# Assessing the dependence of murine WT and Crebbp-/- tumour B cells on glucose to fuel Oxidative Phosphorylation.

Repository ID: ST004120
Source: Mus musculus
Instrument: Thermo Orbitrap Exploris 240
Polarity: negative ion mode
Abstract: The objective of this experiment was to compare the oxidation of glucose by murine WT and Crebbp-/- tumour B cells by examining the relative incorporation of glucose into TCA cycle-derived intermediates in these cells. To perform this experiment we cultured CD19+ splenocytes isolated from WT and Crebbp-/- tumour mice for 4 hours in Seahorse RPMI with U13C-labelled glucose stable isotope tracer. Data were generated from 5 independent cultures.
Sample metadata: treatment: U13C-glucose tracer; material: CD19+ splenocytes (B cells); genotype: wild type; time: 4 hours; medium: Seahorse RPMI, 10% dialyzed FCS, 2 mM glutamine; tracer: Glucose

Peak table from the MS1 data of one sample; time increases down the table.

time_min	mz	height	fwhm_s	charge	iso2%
2.63	243.087	1.9e5	6	-	-
2.63	156.067	1.5e5	9	-	-
2.63	242.103	9.5e4	7	-	-
2.63	196.061	8.8e4	7	-	-
2.63	221.045	8.3e4	6	-	-
2.63	111.045	7.3e4	7	-	-
2.63	127.040	6.9e4	12	-	-
2.63	217.066	6.2e4	6	-	-
2.63	325.311	5.7e4	23	-	-
2.64	605.258	1.9e5	6	-	-
2.64	76.012	1.5e5	5	-	-
2.64	77.015	4.2e4	20	-	-
2.66	165.058	1.3e5	6	-	-
2.66	103.040	5.8e4	6	-	-
2.66	298.046	5.1e4	17	-	-
2.66	223.075	4.6e4	5	-	-
2.66	565.293	4.6e4	7	-	-
2.67	394.108	6.0e4	5	-	-
2.67	627.240	4.8e4	5	-	-
2.67	108.020	3.7e4	7	-	-
2.67	107.050	3.6e4	31	-	-
2.69	357.047	2.0e5	11	-	-
2.69	254.698	8.1e4	7	-	-
2.69	501.665	3.5e4	17	-	-
2.70	278.107	4.0e4	10	-	-
2.72	79.957	9.2e4	24	-	-
2.72	178.054	4.8e4	9	-	-
2.72	213.012	4.3e4	10	-	-
2.72	126.056	3.3e4	5	-	-
2.74	344.978	3.4e4	131	-	-
2.75	165.021	1.0e5	7	-	-
2.77	106.041	1.9e5	5	-	-
2.78	188.939	3.3e4	54	-	-
2.80	207.050	3.3e4	61	-	-
2.81	74.025	9.8e4	7	-	-
2.81	290.029	9.3e4	61	-	-
2.81	505.151	4.7e4	59	-	-
2.81	350.095	4.7e4	78	-	-
2.83	632.256	1.6e5	60	-	-
2.85	250.037	1.6e5	63	-	-
